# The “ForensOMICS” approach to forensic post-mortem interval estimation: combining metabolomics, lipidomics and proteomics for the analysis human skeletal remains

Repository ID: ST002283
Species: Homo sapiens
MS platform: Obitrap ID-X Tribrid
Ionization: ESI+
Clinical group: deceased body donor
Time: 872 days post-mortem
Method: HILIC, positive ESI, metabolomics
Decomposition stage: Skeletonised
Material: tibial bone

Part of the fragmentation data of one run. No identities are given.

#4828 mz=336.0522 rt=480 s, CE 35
> 50 %: 150.104,207.877,218.829,243.301,269.901

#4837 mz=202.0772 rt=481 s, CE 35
> 50 %: 202.077 | ≤ 10 %: 62.060,65.921,71.890,81.099,98.867,102.091,102.962,129.901

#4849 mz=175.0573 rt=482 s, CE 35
> 50 %: 87.044,92.903,151.940 | 10–50 %: 61.905,98.984,112.984,126.069,158.009,175.057

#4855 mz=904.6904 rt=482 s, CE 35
> 50 %: 93.005,155.976,186.861,187.004,189.854,242.106,327.200,412.193

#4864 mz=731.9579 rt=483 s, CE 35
> 50 %: 89.060,133.086 | 10–50 %: 103.132,177.112,290.859,421.101

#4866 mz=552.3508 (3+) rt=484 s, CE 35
> 50 %: 147.344,147.352,147.360,147.369,173.461 | 10–50 %: 147.328,147.336,147.378,147.385,153.316,164.447,177.112,232.161,305.301,341.919,417.935,503.817,535.454,780.085,913.211,1339.391

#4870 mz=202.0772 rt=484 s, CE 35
> 50 %: 202.077 | ≤ 10 %: 112.842,139.889,189.093,193.230

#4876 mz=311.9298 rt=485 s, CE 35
> 50 %: 81.888,155.013,177.825,180.176,184.996,202.249,280.690,296.768,303.063,309.919

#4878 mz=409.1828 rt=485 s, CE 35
> 50 %: 409.183 | ≤ 10 %: 82.987,117.957,158.814,174.794,287.196,347.802

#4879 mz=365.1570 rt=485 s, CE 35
> 50 %: 365.157 | ≤ 10 %: 89.875,104.878,145.883,163.948,254.189,299.687,355.202,362.182

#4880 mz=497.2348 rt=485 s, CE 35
> 50 %: 497.235 | ≤ 10 %: 209.789,220.192,246.146,361.211,367.661,377.299,406.719,408.453,411.470

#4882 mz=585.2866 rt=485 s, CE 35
> 50 %: 585.287 | ≤ 10 %: 95.047,108.132,140.154,151.955,259.077,355.850

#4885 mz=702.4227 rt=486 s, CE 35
> 50 %: 702.426 | ≤ 10 %: 131.834,140.095,154.016,375.013,521.934

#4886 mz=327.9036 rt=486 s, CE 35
> 50 %: 93.036 | 10–50 %: 60.068,98.984,114.942,117.073

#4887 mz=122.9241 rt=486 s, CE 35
> 50 %: 81.044 | 10–50 %: 66.077,77.035,80.049,107.045

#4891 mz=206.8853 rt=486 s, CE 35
> 50 %: 122.924 | ≤ 10 %: 119.134,123.157,132.093

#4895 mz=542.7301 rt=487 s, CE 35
> 50 %: 122.924,206.885 | 10–50 %: 290.846

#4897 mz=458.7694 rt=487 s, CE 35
> 50 %: 122.924,206.885 | ≤ 10 %: 290.845

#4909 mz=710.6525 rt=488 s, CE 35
> 50 %: 122.925,206.887,290.848 | ≤ 10 %: 374.810,458.773

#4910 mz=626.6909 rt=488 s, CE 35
> 50 %: 122.924,206.885,290.846

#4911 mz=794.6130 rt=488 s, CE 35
> 50 %: 206.885,290.846 | 10–50 %: 122.924,458.769 | ≤ 10 %: 374.808

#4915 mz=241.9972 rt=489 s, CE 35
> 50 %: 241.997 | 10–50 %: 104.961,149.913,155.962

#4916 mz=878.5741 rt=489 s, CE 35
> 50 %: 122.924,206.885,290.846 | 10–50 %: 374.808,458.769 | ≤ 10 %: 161.168,202.200,257.757,335.168,542.729,562.483

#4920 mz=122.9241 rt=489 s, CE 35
> 50 %: 64.311,70.132,79.796,80.880,108.274,111.131

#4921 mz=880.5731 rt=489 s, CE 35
> 50 %: 122.924,206.885,290.846,292.844 | 10–50 %: 124.922,208.883,458.769,460.767 | ≤ 10 %: 120.906,133.866,137.170,178.852,205.979,376.729,722.176

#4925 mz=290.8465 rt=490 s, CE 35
> 50 %: 122.924

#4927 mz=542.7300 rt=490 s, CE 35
> 50 %: 122.924,206.885,290.846

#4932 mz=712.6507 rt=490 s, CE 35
> 50 %: 122.925,206.887,290.848,292.847 | 10–50 %: 89.060,124.923,208.885,374.809,569.966 | ≤ 10 %: 87.996,144.847,150.815,212.235,274.750,303.164,315.221,322.826,392.366,498.986

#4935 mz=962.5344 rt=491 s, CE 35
> 50 %: 122.924,206.885,290.846,458.769 | 10–50 %: 256.152,263.170,338.731,374.808,542.730,635.484,693.894,730.448,770.608 | ≤ 10 %: 104.999,106.100,146.992,222.931,338.972

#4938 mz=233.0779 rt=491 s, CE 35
> 50 %: 173.455,173.464 | 10–50 %: 53.431,54.666,56.196,61.731,92.211,93.785,103.547,113.267,130.657,164.556,174.522,199.399

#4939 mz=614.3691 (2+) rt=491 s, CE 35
> 50 %: 173.463,614.369,1189.774 | 10–50 %: 173.454,1190.768 | ≤ 10 %: 111.848,119.217,127.170,128.657,130.242,131.027,134.974,137.742,180.944,196.843,218.935,264.589,331.969,413.508,534.240,823.758

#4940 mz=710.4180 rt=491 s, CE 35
> 50 %: 122.925,206.887,290.849,710.425 | ≤ 10 %: 104.949,151.091,316.995,452.155,552.631

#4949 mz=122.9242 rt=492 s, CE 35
> 50 %: 67.794,99.009

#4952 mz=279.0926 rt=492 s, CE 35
> 50 %: 220.060 | 10–50 %: 62.081,66.968,271.905

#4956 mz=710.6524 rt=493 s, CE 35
> 50 %: 122.925,206.886,290.849 | 10–50 %: 101.039,118.016,131.101,384.777,463.834,473.978,540.907

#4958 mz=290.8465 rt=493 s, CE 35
> 50 %: 122.924 | 10–50 %: 173.457,173.466 | ≤ 10 %: 62.246,62.507,74.697,78.063,89.344,194.950,207.644

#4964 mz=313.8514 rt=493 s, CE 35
> 50 %: 59.053,89.984,94.098,121.985,122.924,152.808,298.097,300.150 | 10–50 %: 95.973

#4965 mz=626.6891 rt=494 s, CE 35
> 50 %: 89.059,149.062,440.672 | 10–50 %: 215.018

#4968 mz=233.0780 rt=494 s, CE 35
> 50 %: 57.965,72.878,96.025,115.854,124.993,139.819

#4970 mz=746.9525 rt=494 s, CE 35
> 50 %: 746.949 | 10–50 %: 89.059,107.119,114.848,133.085,137.888,150.128,211.100,419.255,730.052
